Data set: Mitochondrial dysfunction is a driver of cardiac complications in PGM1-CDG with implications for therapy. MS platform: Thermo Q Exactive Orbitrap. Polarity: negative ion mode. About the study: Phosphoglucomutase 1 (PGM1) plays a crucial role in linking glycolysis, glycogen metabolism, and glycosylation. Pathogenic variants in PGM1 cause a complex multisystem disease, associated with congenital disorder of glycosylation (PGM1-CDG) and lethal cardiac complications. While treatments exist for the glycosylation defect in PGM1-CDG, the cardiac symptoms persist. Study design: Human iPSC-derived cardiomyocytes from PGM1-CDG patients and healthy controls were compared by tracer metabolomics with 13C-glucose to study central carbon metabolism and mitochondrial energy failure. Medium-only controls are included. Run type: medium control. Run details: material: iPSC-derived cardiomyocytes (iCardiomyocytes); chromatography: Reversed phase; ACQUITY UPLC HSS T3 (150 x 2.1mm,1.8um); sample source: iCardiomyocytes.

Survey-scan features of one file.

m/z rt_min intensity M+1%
155.002 14.42 5.4e6 -
96.960 14.42 5.3e6 -
286.166 14.43 3.7e5 -
136.077 14.44 6.6e5 -
125.061 14.44 4.7e5 -
227.937 14.44 4.6e5 -
85.066 14.44 3.9e5 -
129.056 14.45 2.7e6 -
198.077 14.45 4.9e5 -
96.960 14.46 9.3e6 -
118.999 14.46 1.1e6 -
264.963 14.46 6.7e5 -
243.051 14.49 8.1e5 14
244.939 14.49 3.9e6 -
159.030 14.57 2.3e6 7
191.020 14.57 6.1e5 -
130.944 14.58 9.7e6 -
115.004 14.58 5.9e6 -
173.009 14.58 1.3e6 -
197.007 14.58 4.8e5 -
145.051 14.61 2.6e6 -
201.077 14.61 7.0e5 -
341.017 14.65 5.5e5 -
230.869 14.69 4.6e5 -
116.929 14.71 1.3e7 -
259.839 14.71 2.4e6 -
336.858 14.72 4.4e5 -
216.909 14.73 3.5e6 -
196.885 14.73 2.7e6 -
131.071 14.73 1.4e6 -
196.923 14.73 1.3e6 -
178.963 14.73 1.0e6 -
118.942 14.73 6.7e5 -
256.119 14.73 3.8e5 -
133.014 14.74 1.1e7 -
174.937 14.74 7.5e5 -
97.960 14.74 5.1e5 -
179.883 14.74 4.3e5 -
314.876 14.75 4.8e5 -
332.189 14.78 5.3e5 -
88.988 14.78 6.0e6 -
119.035 14.79 4.5e6 -
141.056 14.79 1.5e6 -
133.014 14.82 1.0e7 -
115.040 14.85 1.2e7 -
130.944 14.85 9.7e6 -
153.056 14.85 3.9e6 8
205.035 14.85 2.9e6 -
200.945 14.85 6.2e5 -
200.859 14.88 7.3e5 -
116.921 14.89 2.9e6 -
113.061 14.89 1.3e6 -
215.184 14.89 6.7e5 -
188.913 14.89 5.1e5 -
171.911 14.89 3.8e5 -
130.944 14.91 9.9e6 -
127.077 14.91 4.5e6 -
214.181 14.92 5.6e6 -
171.066 14.92 1.3e6 -
156.067 14.93 1.2e6 7
147.020 14.93 6.6e5 -
109.066 14.93 4.9e5 -
159.066 14.94 1.1e6 9
284.111 14.95 6.5e5 -
158.893 14.95 5.1e5 -
166.051 14.95 3.9e5 -
302.033 14.96 6.2e5 -
170.991 14.96 4.0e5 -
128.080 14.99 3.6e5 -
158.119 15.00 4.7e6 -
133.014 15.01 1.0e7 -
119.035 15.03 4.6e6 -
226.145 15.03 1.7e6 -
155.071 15.04 8.0e6 -
173.082 15.04 6.9e6 8
111.082 15.04 4.5e6 9
96.970 15.04 2.5e6 -
130.944 15.05 1.1e7 -
280.158 15.05 1.7e6 -
130.944 15.07 1.1e7 -
260.150 15.08 6.1e5 -
156.075 15.09 7.1e5 -
177.041 15.11 4.8e5 -
103.040 15.12 5.4e6 -
101.024 15.12 4.7e6 -
145.087 15.14 8.0e6 -
155.002 15.16 6.4e6 2
132.924 15.16 3.3e6 -
185.009 15.16 3.1e6 7
172.958 15.16 2.4e6 -
200.129 15.16 1.5e6 -
186.974 15.16 5.9e5 -
97.030 15.16 4.4e5 -
145.087 15.18 1.2e7 -
99.006 15.19 7.8e5 -
141.019 15.19 5.9e5 -
113.022 15.20 1.6e6 -
130.944 15.26 1.1e7 -
178.973 15.26 5.0e5 -
232.979 15.26 4.5e5 -
175.098 15.27 7.7e6 9
116.921 15.27 3.1e6 -
119.035 15.30 4.2e6 -
143.035 15.39 1.1e7 -
130.944 15.41 1.2e7 -
170.119 15.41 2.3e6 -
165.019 15.41 4.3e5 -
201.096 15.43 3.7e5 -
143.035 15.47 1.1e7 -
133.014 15.49 6.0e6 -
116.921 15.49 2.8e6 -
130.944 15.54 1.2e7 -
133.014 15.54 6.5e6 -
103.040 15.54 4.6e6 -
116.921 15.54 3.4e6 -
208.134 15.54 3.0e6 -
185.082 15.54 5.3e5 -
119.035 15.55 4.3e6 -
111.009 15.55 6.6e5 -
227.090 15.55 5.5e5 -
272.114 15.56 4.6e5 -
173.009 15.58 5.8e6 6
300.181 15.58 4.7e5 22
133.014 15.59 6.1e6 -
129.019 15.59 2.5e6 5
209.138 15.59 4.0e5 -
228.124 15.59 4.0e5 -
119.035 15.60 4.1e6 -
210.150 15.60 8.2e5 -
143.035 15.62 1.3e7 -
144.038 15.65 8.6e5 -
200.093 15.66 3.3e6 -
145.087 15.67 1.2e7 -
130.944 15.67 1.1e7 -
143.035 15.68 1.3e7 -
186.114 15.68 1.3e6 12
99.045 15.69 3.0e6 -
259.202 15.69 4.8e5 -
119.035 15.72 4.3e6 -
155.071 15.76 6.4e6 -
219.562 15.76 3.8e5 -
155.071 15.82 6.5e6 -
100.934 15.83 5.7e6 -
119.035 15.83 4.3e6 -
100.934 15.88 6.0e6 -
194.906 15.89 4.0e5 -
268.119 15.94 1.1e7 14
121.030 15.95 7.0e6 -
119.035 15.97 3.9e6 -
173.046 15.97 4.1e5 -
184.098 16.01 6.5e5 -
286.238 16.02 6.6e5 -
121.030 16.03 8.9e6 -
122.033 16.06 7.2e5 -
170.119 16.11 2.6e6 -
121.030 16.15 6.9e6 -
99.082 16.17 6.0e5 -
191.020 16.21 1.3e7 6
100.934 16.21 6.2e6 -
156.103 16.23 4.1e6 -
99.926 16.23 2.3e6 -
159.103 16.27 3.5e6 -
130.944 16.29 1.3e7 -
100.934 16.29 5.8e6 -
157.051 16.29 3.9e5 -
214.145 16.32 6.7e5 13
100.934 16.37 6.0e6 -
159.103 16.38 7.1e6 -
119.035 16.38 4.3e6 -
116.921 16.38 3.4e6 -
131.071 16.40 1.7e6 -
180.103 16.40 5.6e5 -
100.934 16.41 6.0e6 -
159.103 16.43 9.9e6 -
119.035 16.47 4.1e6 -
100.934 16.50 6.0e6 -
132.924 16.53 3.8e6 -
116.921 16.54 3.7e6 -
270.134 16.54 1.8e6 15
198.114 16.54 1.6e6 -
119.035 16.57 4.6e6 -
100.934 16.65 6.3e6 -
155.071 16.66 9.5e6 -
119.035 16.66 4.5e6 -
157.087 16.70 9.4e6 9
100.934 16.70 6.0e6 -
115.040 16.70 4.1e6 -
187.098 16.70 3.9e6 10
132.924 16.70 3.8e6 -
369.275 16.80 5.1e5 -
100.934 16.82 5.9e6 -
119.035 16.82 4.1e6 -
155.071 16.85 8.9e6 -
100.934 16.86 6.0e6 -
141.017 16.87 1.3e7 -
119.035 16.87 4.4e6 -
155.071 16.93 1.2e7 8
100.934 16.93 6.2e6 -
111.082 16.93 3.1e6 8
288.181 16.93 2.2e6 16
224.129 16.93 8.9e5 14
205.035 16.94 9.7e5 -
159.106 16.95 3.6e5 -
192.067 16.97 1.4e6 -
258.134 16.97 7.0e5 -
161.107 16.97 3.7e5 -
155.071 16.98 1.1e7 -
119.035 16.98 4.7e6 -
159.030 16.98 1.7e6 -
241.106 16.98 9.0e5 -
141.017 16.99 1.3e7 -
129.056 17.00 7.1e6 -
141.017 17.07 1.3e7 -
119.035 17.08 4.1e6 -
129.056 17.12 1.3e7 -
168.103 17.12 7.0e5 -
141.017 17.12 1.3e7 -
100.934 17.12 6.3e6 -
145.087 17.14 6.3e6 -
116.921 17.18 3.4e6 -
100.934 17.22 6.0e6 -
119.035 17.27 4.0e6 -
145.087 17.28 9.8e6 -
143.108 17.29 2.8e6 -
130.944 17.31 1.3e7 -
130.944 17.37 1.2e7 -
100.934 17.40 5.8e6 -
99.926 17.40 2.4e6 -
159.103 17.44 1.0e7 -
100.934 17.44 5.9e6 -
133.014 17.44 4.7e6 -
116.921 17.44 3.6e6 -
145.087 17.49 1.3e7 8
130.944 17.51 1.2e7 -
119.035 17.53 3.8e6 -
144.067 17.57 3.2e6 7
141.017 17.58 1.1e7 -
165.019 17.60 1.2e6 9
286.129 17.62 1.4e6 -
170.082 17.64 6.7e6 -
119.035 17.68 3.9e6 -
133.014 17.69 4.6e6 -
116.921 17.69 3.2e6 -
141.017 17.70 1.2e7 -
100.934 17.71 5.8e6 -
100.934 17.79 5.5e6 -
133.014 17.79 3.8e6 -
119.035 17.80 4.1e6 -
130.944 17.81 1.3e7 -
141.017 17.84 1.3e7 -
129.056 17.85 1.4e7 -
170.082 17.95 9.3e6 -
167.035 17.95 7.0e6 8
119.035 17.95 4.2e6 -
157.051 17.95 3.3e6 7
142.124 17.95 1.6e6 -
113.061 17.95 9.2e5 -
139.040 17.95 3.7e5 -
129.056 17.95 1.3e7 -
171.086 18.00 8.2e5 -
100.934 18.09 5.8e6 -
175.098 18.09 4.8e6 8
211.059 18.10 4.3e5 -
274.166 18.17 1.6e6 -
128.108 18.17 6.5e5 -
159.066 18.23 1.6e6 -
133.014 18.28 4.9e6 -
169.062 18.28 5.1e5 -
100.934 18.29 6.1e6 -
116.921 18.29 3.4e6 -
240.124 18.29 4.2e5 -
129.056 18.30 1.2e7 -
303.192 18.35 5.0e5 -
100.934 18.37 5.7e6 -
240.124 18.40 6.2e5 -
302.160 18.41 4.4e5 -
154.124 18.43 4.6e5 -
130.944 18.48 1.3e7 -
100.934 18.52 6.0e6 -
119.035 18.52 4.3e6 -
137.024 18.53 7.0e5 -
240.124 18.58 7.0e5 -
99.045 18.62 9.9e5 -
240.124 18.63 8.1e5 14
119.035 18.68 4.0e6 -
130.944 18.71 1.3e7 -
116.921 18.71 3.3e6 -
171.066 18.71 2.3e6 -
100.934 18.72 6.0e6 -
143.071 18.76 1.6e6 8
119.035 18.80 4.5e6 -
230.140 18.83 7.0e5 14
186.114 18.95 4.3e6 10
195.150 18.95 5.2e5 -
210.150 19.02 3.4e6 12
185.082 19.02 9.1e5 -
355.259 19.05 1.3e6 22
311.270 19.05 3.6e5 -
113.022 19.06 1.4e6 -
371.291 19.06 6.7e5 24
415.317 19.06 4.8e5 -
413.302 19.06 4.2e5 -
344.243 19.07 5.7e5 -
343.259 19.07 4.5e5 -
354.137 19.07 3.9e5 -
368.153 19.08 2.8e6 6
328.249 19.08 7.1e5 16
341.244 19.08 3.7e5 -
284.223 19.09 8.7e5 -
99.006 19.09 6.7e5 -
227.176 19.09 3.7e5 -
181.010 19.10 9.0e5 -
357.275 19.11 1.1e6 -
399.322 19.11 1.0e6 -
385.306 19.11 5.2e5 -
384.148 19.11 4.2e5 -
283.239 19.11 3.8e5 -
401.338 19.12 8.5e5 -
297.254 19.12 5.4e5 -
143.021 19.12 5.0e5 -
281.223 19.12 4.9e5 -
295.202 19.13 8.5e5 19
263.012 19.14 9.1e5 -
223.020 19.15 7.0e6 -
103.040 19.18 5.3e6 -
116.921 19.20 4.8e6 8
122.025 19.20 2.7e6 -
128.950 19.20 1.1e6 -
369.156 19.20 3.8e5 -
132.924 19.21 5.2e6 -
119.035 19.21 4.6e6 -
99.926 19.21 3.2e6 -
300.127 19.21 5.2e5 -
230.103 19.21 4.3e5 -
282.207 19.22 4.6e5 -
224.023 19.23 4.5e5 -
169.048 19.25 1.4e6 -
291.007 19.26 4.0e5 -
100.934 19.31 9.8e6 -
147.030 19.32 7.2e5 -
151.040 19.32 3.6e5 -
169.012 19.33 1.6e6 -
185.043 19.33 1.3e6 -
345.275 19.33 6.6e5 -
299.006 19.34 1.4e6 -
127.001 19.38 4.3e6 -
387.025 19.38 4.0e5 -
305.023 19.38 2.2e6 -
284.028 19.38 4.8e5 30
283.028 19.39 4.9e6 5
365.031 19.39 1.2e6 -
187.010 19.39 1.1e6 -
269.013 19.39 6.6e5 -
229.057 19.39 6.5e5 -
311.059 19.39 3.9e5 -
299.006 19.40 2.2e6 -
381.009 19.40 6.3e5 -
113.926 19.41 2.3e6 -
202.026 19.41 1.8e6 17
156.991 19.41 1.3e6 -
236.992 19.41 7.6e5 -
318.974 19.41 4.7e5 -
217.003 19.42 9.3e6 7
141.092 19.42 7.4e6 -
116.921 19.42 4.8e6 -
235.974 19.42 3.6e6 -
209.004 19.42 7.3e5 -
197.043 19.42 6.1e5 -
147.030 19.42 5.7e5 -
87.046 19.42 5.7e5 -
189.008 19.43 1.0e6 -
100.934 19.46 9.4e6 -
116.921 19.46 4.9e6 -
117.929 19.46 3.0e6 -
101.934 19.46 1.2e6 -
217.003 19.47 9.9e6 -
299.006 19.47 2.1e6 10
251.015 19.47 4.7e5 -
398.982 19.47 4.0e5 -
211.059 19.47 3.7e5 -
127.001 19.49 3.9e6 -
221.139 19.49 1.0e6 -
202.987 19.49 7.3e5 -
183.027 19.49 6.3e5 -
317.976 19.50 1.5e6 8
257.151 19.50 7.0e5 -
117.919 19.51 1.3e6 -
316.978 19.51 1.1e6 -
399.979 19.51 4.0e5 -
244.155 19.52 2.4e6 12
119.035 19.54 4.8e6 -
171.066 19.54 1.7e6 -
99.082 19.54 1.3e6 -
236.971 19.57 3.0e6 -
208.950 19.57 7.8e5 -
235.974 19.58 4.1e6 -
147.030 19.58 8.2e5 -
260.186 19.58 7.0e5 -
166.996 19.58 4.0e5 -
238.969 19.60 4.5e5 -
